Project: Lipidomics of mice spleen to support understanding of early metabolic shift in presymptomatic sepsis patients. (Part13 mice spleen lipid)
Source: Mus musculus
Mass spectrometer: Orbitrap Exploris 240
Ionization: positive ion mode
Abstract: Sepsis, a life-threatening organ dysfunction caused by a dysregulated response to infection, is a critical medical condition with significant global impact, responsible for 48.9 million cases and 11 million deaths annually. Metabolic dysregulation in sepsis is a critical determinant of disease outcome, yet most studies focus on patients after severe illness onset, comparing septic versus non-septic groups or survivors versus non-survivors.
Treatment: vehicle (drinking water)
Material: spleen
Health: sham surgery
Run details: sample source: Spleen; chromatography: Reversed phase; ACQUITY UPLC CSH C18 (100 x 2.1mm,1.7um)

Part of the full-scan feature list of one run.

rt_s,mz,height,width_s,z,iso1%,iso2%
222,497.258,7.7e5,3,1,32,-
225,743.240,2.6e6,3,-,-,-
225,729.225,2.6e6,4,-,-,-
225,285.010,2.1e6,5,-,-,-
225,298.083,2.0e6,4,-,-,-
225,747.220,1.4e6,5,-,-,-
225,224.063,1.4e6,5,-,-,-
225,519.139,2.1e6,5,-,-,-
225,227.451,2.1e6,4,-,-,-
225,268.978,1.7e6,5,-,-,-
225,225.060,1.5e6,5,-,-,-
226,718.229,1.9e6,6,-,-,-
227,649.124,1.0e6,4,-,-,-
227,634.151,1.3e6,4,-,-,-
228,656.226,2.0e6,4,1,66,38
228,670.241,8.2e5,3,1,46,-
228,651.122,5.3e5,3,-,-,-
230,368.425,3.6e5,54,-,-,-
230,852.232,2.9e5,3,-,-,-
230,375.283,2.8e5,3,-,-,-
231,499.333,1.3e6,5,-,-,-
231,388.394,1.2e6,106,1,29,-
231,224.128,7.7e5,56,-,-,-
231,354.410,1.1e6,5,1,27,-
231,544.391,4.0e5,4,-,-,-
231,798.563,2.2e5,4,1,77,-
232,669.153,4.4e5,3,1,59,60
233,709.146,2.8e5,4,-,-,-
233,419.350,2.6e5,5,-,-,-
233,710.148,2.4e5,4,-,-,-
235,360.324,2.6e6,4,1,24,3
235,697.659,4.8e5,4,1,52,-
235,376.298,3.6e5,5,1,22,-
236,340.394,2.1e6,5,1,26,4
236,860.544,1.3e6,4,1,50,17
236,321.315,8.5e5,4,1,24,-
236,422.294,8.3e5,4,1,22,-
236,560.423,5.2e5,4,1,40,-
236,487.334,3.1e5,4,1,29,-
236,490.282,2.3e5,4,-,-,-
237,744.225,3.7e5,5,1,75,-
237,375.283,2.1e5,4,-,-,-
238,716.193,2.2e5,7,1,65,64
240,886.560,2.8e5,5,1,63,-
241,419.316,2.3e5,14,-,-,-
241,836.254,2.2e5,3,1,80,56
241,236.168,2.1e5,5,-,-,-
242,593.158,5.4e5,5,1,57,35
242,371.240,3.5e5,5,1,22,-
242,669.155,2.1e6,4,1,56,45
242,586.438,2.0e6,4,1,35,7
242,760.254,1.6e6,4,1,68,50
242,822.147,1.3e6,5,-,-,-
242,706.193,1.2e6,3,1,45,19
242,513.349,1.2e6,4,1,38,7
242,823.148,1.1e6,5,1,77,42
242,709.147,7.9e5,5,1,69,47
242,558.405,3.5e5,3,1,31,-
243,732.223,1.5e6,5,1,72,50
243,746.238,7.8e5,5,1,69,55
243,572.421,4.0e5,4,1,33,-
243,725.121,3.6e5,5,1,73,58
243,850.179,2.5e5,4,1,66,41
243,841.499,2.3e5,5,1,53,-
244,836.544,1.7e6,10,-,-,-
244,598.148,4.2e5,3,-,-,-
244,429.089,2.5e5,5,1,39,-
245,538.181,1.3e6,6,1,44,30
245,515.478,5.9e5,4,1,26,-
245,398.399,5.9e5,5,-,-,-
245,529.494,4.6e5,5,1,30,-
245,508.376,4.6e5,5,1,29,-
246,543.510,2.4e6,5,1,35,7
246,492.402,2.2e6,5,1,32,7
246,852.230,1.0e6,5,1,74,65
246,270.243,4.6e5,4,-,-,-
247,595.137,2.6e6,4,1,56,36
247,338.342,2.6e6,5,1,23,-
247,730.245,1.9e6,6,1,67,48
247,505.087,1.1e6,4,1,43,30
247,707.169,7.5e5,4,1,53,43
247,723.143,6.7e5,5,1,64,49
247,685.186,6.2e5,5,1,71,49
247,577.127,5.5e5,4,1,57,-
247,489.055,4.2e5,5,-,-,-
247,675.677,3.6e5,3,1,58,-
247,297.279,2.6e5,3,-,-,-
248,706.211,1.0e6,6,1,33,-
248,745.262,4.5e5,5,-,-,-
248,312.326,3.9e5,5,-,-,-
248,746.260,3.5e5,5,-,-,-
248,837.547,9.2e5,10,1,32,-
248,778.915,3.4e5,6,-,-,-
248,798.265,3.3e5,7,-,-,-
248,819.517,2.9e5,10,-,-,-
249,371.101,1.9e6,5,1,29,18
249,299.062,9.7e5,5,1,26,16
249,759.569,3.4e5,4,-,-,-
249,571.430,2.4e5,5,1,54,-
249,763.181,2.3e5,9,-,-,-
250,202.078,2.7e6,4,1,9,-
250,503.107,1.3e6,5,1,44,40
250,638.271,1.1e6,5,1,62,49
250,617.153,5.9e5,4,1,47,57
250,203.086,5.7e5,4,-,-,-
250,628.250,5.0e5,3,-,-,-
250,360.362,5.0e5,55,1,31,-
250,656.226,4.5e5,7,-,-,-
250,610.240,4.4e5,3,-,-,-
250,355.070,4.3e5,8,-,-,-
250,336.595,3.3e5,4,-,-,-
250,594.159,3.3e5,6,-,-,-
250,209.102,3.2e5,5,-,-,-
250,536.166,3.1e5,5,-,-,-
250,623.235,3.0e5,5,-,-,-
250,281.053,3.0e5,4,-,-,-
250,600.146,2.8e5,4,-,-,-
250,652.285,2.6e5,5,-,-,-
250,446.120,2.5e5,7,-,-,-
250,300.145,3.6e5,54,-,-,-
250,850.177,3.3e5,3,1,46,60
250,657.228,3.2e5,7,1,58,-
250,935.644,2.8e5,3,-,-,-
250,739.886,2.4e5,6,-,-,-
251,822.147,1.1e6,5,1,77,73
251,1006.768,7.6e5,5,1,79,24
251,934.639,3.0e5,4,-,-,-
251,336.260,2.9e5,5,-,-,-
251,288.922,2.5e5,54,-,-,-
252,642.211,1.7e6,4,1,52,44
253,862.560,2.5e5,6,1,65,-
253,431.309,2.5e5,5,1,27,-
253,586.438,2.2e5,5,-,-,-
255,852.230,5.2e5,5,1,84,75
255,758.276,5.9e5,4,1,71,56
255,685.187,4.6e5,4,1,67,51
255,723.143,2.1e5,5,-,-,-
256,732.246,4.6e5,5,-,-,-
257,812.544,2.4e6,5,1,49,14
257,795.517,5.8e5,5,1,49,15
257,817.499,3.2e5,5,1,52,-
258,538.181,9.0e5,5,1,47,33
259,598.149,3.1e5,5,1,60,39
260,886.559,3.5e5,4,1,52,21
260,856.512,3.2e5,5,1,60,16
261,488.395,5.7e5,4,1,25,-
261,726.531,2.2e6,4,1,51,17
261,822.147,1.5e6,6,1,74,65
261,670.468,1.5e6,4,1,53,12
261,698.499,5.3e5,4,1,48,-
261,838.559,3.9e5,5,1,53,-
261,712.516,3.5e5,4,1,56,-
261,574.438,2.7e5,5,1,37,-
262,850.180,3.2e5,5,1,76,67
263,727.143,8.3e5,7,-,-,-
263,714.250,5.7e5,4,1,70,53
263,429.089,3.0e5,13,1,40,-
263,783.110,1.5e6,6,1,72,57
263,804.227,1.2e6,7,1,77,59
263,728.144,6.3e5,7,1,72,-
264,503.887,8.2e5,6,2,72,-
264,818.241,5.7e5,7,1,74,66
264,852.230,5.4e5,5,1,65,52
264,223.064,2.6e5,13,-,-,-
264,767.135,2.4e5,6,1,64,61
265,667.177,9.9e5,8,1,67,50
265,808.224,3.6e5,9,1,78,48
265,1006.768,3.0e5,5,1,59,-
265,745.154,3.0e5,5,1,52,61
265,482.405,2.2e5,53,-,-,-
265,780.191,9.3e5,6,1,61,58
265,836.254,4.8e5,5,1,80,53
265,496.473,3.5e5,5,1,36,-
266,788.544,2.1e6,5,1,48,12
266,771.517,7.5e5,5,1,44,12
266,758.276,4.2e5,5,1,58,51
266,337.274,4.2e5,5,1,26,-
266,793.499,3.2e5,5,1,53,-
267,445.120,2.4e6,5,1,38,25
267,355.070,7.3e5,5,1,29,21
267,221.084,4.6e5,5,-,-,-
267,239.095,4.5e5,5,1,24,-
268,580.228,9.3e5,5,1,49,28
268,972.163,8.1e5,5,1,73,77
268,535.170,3.6e5,5,-,-,-
268,1030.226,2.7e5,5,-,-,-
268,573.126,2.4e5,5,1,50,44
268,1028.227,2.3e5,9,1,99,-
269,422.399,1.5e6,5,1,28,5
269,711.345,2.4e5,5,1,52,30
269,767.408,2.2e5,5,1,37,-
270,806.507,2.1e5,5,1,64,-
270,829.584,2.1e6,5,1,60,20
270,843.602,1.0e6,5,1,54,16
270,857.615,8.4e5,5,1,51,20
271,842.579,2.9e5,5,-,-,-
271,714.249,2.5e5,5,-,-,-
272,823.604,8.3e5,5,1,52,16
272,836.200,2.2e5,5,-,-,-
273,376.313,2.7e6,5,2,49,-
273,297.082,5.4e5,6,1,26,10
273,412.306,4.1e5,5,2,42,-
273,203.086,2.4e5,6,-,-,-
273,787.596,2.2e5,5,-,-,-
274,640.195,1.6e6,5,1,61,43
274,202.078,1.2e6,16,1,13,-
274,299.062,8.3e5,4,1,25,17
274,654.210,4.7e5,4,1,68,35
274,838.560,2.8e5,5,1,47,-
275,862.560,2.7e5,5,1,67,-
275,778.210,2.2e5,5,-,-,-
276,736.543,2.5e5,6,1,59,-
276,630.408,2.4e5,4,1,46,-
276,658.439,1.5e6,5,1,45,11
276,585.349,7.1e5,4,1,45,-
276,832.510,2.8e5,7,1,52,16
278,743.174,3.5e5,6,1,66,58
278,490.232,3.1e5,4,1,39,24
278,806.243,2.2e5,7,1,72,59
280,888.575,5.3e5,5,1,59,-
285,809.262,2.4e6,7,-,-,-
285,225.043,2.3e6,5,-,-,-
285,227.452,1.6e6,4,-,-,-
286,389.112,2.3e6,6,-,-,-
286,268.978,2.1e6,5,-,-,-
286,285.010,1.9e6,5,-,-,-
286,297.083,1.8e6,5,-,-,-
286,503.107,2.5e6,3,-,-,-
286,446.120,2.4e6,6,-,-,-
286,223.064,2.2e6,4,-,-,-
286,779.325,2.1e6,4,-,-,-
286,519.139,1.7e6,6,-,-,-
287,810.260,1.4e6,6,-,-,-
288,801.159,2.4e6,6,1,42,-
288,702.214,2.0e6,14,1,64,-
288,653.442,1.6e6,4,-,-,-
289,712.515,1.2e6,5,-,-,-
290,658.439,5.3e5,4,-,-,-
290,613.164,3.4e5,13,-,-,-
291,912.197,6.0e5,4,1,73,68
291,828.553,4.4e5,5,-,-,-
291,875.652,2.3e5,7,-,-,-
292,751.620,1.9e6,5,1,49,17
292,838.559,1.6e6,6,1,49,16
292,376.314,1.2e6,5,2,45,-
292,821.533,3.1e5,3,-,-,-
292,424.363,2.2e5,22,-,-,-
292,588.454,3.6e5,4,1,35,-
295,608.465,4.2e5,7,-,-,-
295,705.212,3.5e5,15,-,-,-
295,629.196,2.6e5,37,-,-,-
295,238.099,2.3e5,74,-,-,-
295,788.196,2.3e5,6,-,-,-
295,745.154,2.1e6,5,1,64,57
295,783.110,1.6e6,5,1,69,63
296,864.575,1.1e6,5,1,46,18
296,804.226,7.5e5,4,1,68,67
296,818.240,4.5e5,5,-,-,-
296,819.241,3.9e5,6,1,82,-
297,738.524,2.4e5,7,1,44,-
297,614.469,2.3e5,5,-,-,-
297,836.199,2.6e6,5,1,71,61
297,752.546,7.7e5,5,1,55,-
297,696.483,6.4e5,5,1,47,12
297,430.653,2.9e5,5,3,91,-
298,645.476,8.2e5,7,2,89,-
298,802.162,2.7e5,5,1,75,-
299,865.232,2.2e5,13,-,-,-
300,519.139,1.6e6,5,1,47,33
301,503.108,8.3e5,5,1,49,27
301,624.255,2.5e5,5,1,52,40
303,878.570,6.3e5,5,1,51,15
303,818.240,3.4e5,5,-,-,-
304,596.223,2.5e5,17,1,48,37
305,864.232,2.9e5,13,-,-,-
305,804.554,7.6e5,8,1,53,19
305,912.197,3.0e5,5,1,89,74
306,566.213,5.3e5,5,1,52,33
306,972.164,4.9e5,9,1,89,86
306,822.147,4.0e5,5,1,76,64
306,675.544,2.7e5,7,1,44,-
306,470.369,2.4e5,6,1,27,-
307,469.365,4.5e5,5,-,-,-
307,448.391,2.8e5,5,1,39,-
307,840.575,1.2e6,6,1,45,16
307,429.373,9.2e5,5,1,41,9
308,823.548,2.3e5,5,1,49,-
309,797.533,4.6e5,6,1,48,14
309,595.137,3.4e5,5,1,61,35
309,814.559,1.6e6,6,1,49,13
309,535.170,7.4e5,5,1,48,34
309,366.373,4.2e5,5,1,25,-
309,552.197,3.9e5,7,1,47,25
309,684.454,2.6e5,5,1,49,-
309,819.514,2.5e5,6,1,41,-
310,599.365,5.1e5,11,1,43,-
310,778.538,4.7e5,6,1,42,-
311,672.454,8.9e5,15,1,48,14
311,788.543,3.4e5,6,1,47,-
312,926.249,6.5e5,5,1,86,85
313,650.470,5.2e5,7,1,46,-
313,577.381,2.7e5,6,1,44,-
314,678.507,3.5e5,7,1,46,-
315,707.112,2.5e5,5,1,63,55
316,669.155,1.4e6,5,1,61,45
316,780.554,9.4e5,7,1,49,15
316,689.181,8.8e5,5,1,49,-
316,714.215,3.9e5,5,-,-,-
316,715.215,3.1e5,4,1,66,-
317,767.135,2.2e6,5,1,69,56
317,745.154,5.8e5,5,1,76,79
317,1007.300,2.6e5,5,1,48,53
318,763.544,5.5e5,6,1,57,20
318,788.196,4.8e5,4,1,74,-
318,776.195,4.5e5,4,1,57,-
319,818.242,1.5e6,6,1,79,73
319,673.167,3.8e5,7,1,59,30
319,1036.255,3.2e5,4,1,70,-
319,701.560,2.1e6,6,1,43,10
320,462.147,1.6e6,7,1,43,24
320,445.120,1.0e6,11,1,35,23
320,795.515,4.2e5,7,1,50,-
321,790.559,2.5e6,7,1,53,15
321,612.200,1.6e6,7,1,55,40
321,773.532,9.7e5,7,1,53,13
321,339.290,3.3e5,6,1,27,-
321,755.520,2.9e5,6,1,46,-
321,337.274,2.8e5,4,1,23,-
321,811.480,2.5e5,6,1,55,-
323,804.554,1.4e6,12,1,48,15
323,808.512,1.4e6,7,1,46,16
323,926.250,4.6e5,8,1,80,68
324,426.431,5.4e5,6,1,35,-
324,389.397,3.0e5,76,-,-,-
324,955.242,3.7e5,5,-,-,-
324,954.243,3.4e5,6,-,-,-
324,685.258,2.5e5,4,-,-,-
324,933.127,2.5e5,5,1,93,-
325,355.070,1.6e6,6,1,25,14
325,712.292,1.3e6,6,1,63,44
325,940.229,9.0e5,6,-,-,-
325,691.172,8.4e5,5,1,60,43
325,968.261,6.5e5,6,-,-,-
325,203.086,4.6e5,6,-,-,-
325,684.256,3.5e5,4,-,-,-
325,438.379,3.2e5,38,-,-,-
325,554.176,2.5e5,7,-,-,-
325,805.265,2.4e5,7,1,49,-
325,543.341,2.1e5,11,-,-,-
326,202.078,2.4e6,5,1,15,-
326,684.454,1.3e6,5,1,54,13
326,941.231,8.8e5,5,1,87,49
326,704.523,7.9e5,14,1,52,17
326,726.305,7.0e5,6,1,62,47
326,671.183,6.7e5,5,1,67,-
326,969.260,6.4e5,6,1,88,57
326,611.364,5.2e5,5,1,49,-
326,577.126,4.1e5,6,-,-,-
326,711.269,3.7e5,5,-,-,-
326,697.253,3.6e5,5,-,-,-
326,675.199,2.7e5,5,-,-,-
326,578.127,2.6e5,5,-,-,-
327,371.101,9.1e5,7,-,-,-
327,299.062,3.5e5,7,-,-,-
327,674.165,2.7e5,5,-,-,-
327,804.266,2.6e5,16,-,-,-
327,744.261,2.9e5,35,1,75,49
327,1000.267,2.5e5,5,1,96,72
328,716.229,1.6e6,5,1,69,45
328,956.244,2.4e5,7,-,-,-
328,728.522,3.1e5,9,-,-,-
328,419.314,2.5e5,7,-,-,-
329,427.378,3.1e5,5,-,-,-
329,449.360,2.1e5,5,1,32,-
330,880.584,2.7e5,7,1,52,-
330,837.620,5.5e5,7,1,50,-
331,599.503,4.4e5,5,1,42,-
331,752.536,2.3e5,5,1,53,-
332,876.560,2.6e6,5,1,50,16
332,859.533,6.3e5,5,1,51,18
332,834.528,5.9e5,8,1,51,17
332,881.515,4.2e5,5,1,45,15
332,972.164,3.0e5,5,1,86,94
332,897.481,2.4e5,5,1,50,-
332,754.538,2.4e6,7,1,48,13
332,746.154,4.4e5,6,-,-,-
332,747.152,3.6e5,6,1,49,24
332,1028.227,2.3e5,6,1,84,90
332,742.196,2.3e5,5,1,55,28
332,741.195,2.2e5,6,-,-,-
333,818.242,1.5e6,5,1,77,62
333,804.226,1.4e6,5,1,81,67
333,783.110,1.0e6,5,1,70,64
333,767.136,9.2e5,5,1,77,54
333,745.154,5.2e5,5,-,-,-
333,1034.798,4.0e5,5,1,60,25
334,517.903,1.3e6,6,2,70,-
337,928.252,2.4e5,7,1,55,27
338,788.269,5.6e5,5,1,67,53
338,926.253,2.8e5,7,-,-,-
